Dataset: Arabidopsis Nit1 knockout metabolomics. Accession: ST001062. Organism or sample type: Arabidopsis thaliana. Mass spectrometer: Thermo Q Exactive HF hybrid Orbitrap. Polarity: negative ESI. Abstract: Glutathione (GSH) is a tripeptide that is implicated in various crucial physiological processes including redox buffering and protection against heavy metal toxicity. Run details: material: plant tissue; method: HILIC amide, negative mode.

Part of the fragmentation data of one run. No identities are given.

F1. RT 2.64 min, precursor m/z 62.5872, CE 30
peak(61.987, 100)
peak(62.984, 3)
peak(62.991, 1)

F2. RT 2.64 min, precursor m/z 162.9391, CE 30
peak(61.987, 100)
peak(116.920, 15)

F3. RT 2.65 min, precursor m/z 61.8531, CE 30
peak(61.987, 100)

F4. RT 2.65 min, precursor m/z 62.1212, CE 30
peak(61.987, 100)

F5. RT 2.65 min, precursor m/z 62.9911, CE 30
peak(62.984, 100)
peak(62.991, 29)

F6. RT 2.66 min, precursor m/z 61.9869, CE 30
peak(61.987, 100)

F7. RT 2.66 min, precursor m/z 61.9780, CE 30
peak(61.987, 100)

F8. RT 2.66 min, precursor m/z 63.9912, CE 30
peak(63.991, 100)

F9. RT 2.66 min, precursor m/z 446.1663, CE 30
peak(61.987, 100)

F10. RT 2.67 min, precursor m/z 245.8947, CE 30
peak(61.987, 100)
peak(153.908, 2)
peak(199.901, 40)
peak(245.895, 40)

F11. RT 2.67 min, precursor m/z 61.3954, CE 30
peak(61.395, 100)
peak(61.421, 19)
peak(61.579, 24)
peak(61.590, 21)
peak(61.855, 40)

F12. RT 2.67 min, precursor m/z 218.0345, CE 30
peak(50.058, 93)
peak(52.483, 100)
peak(88.378, 76)
peak(101.847, 84)
peak(113.965, 77)
peak(164.078, 82)
peak(187.361, 83)
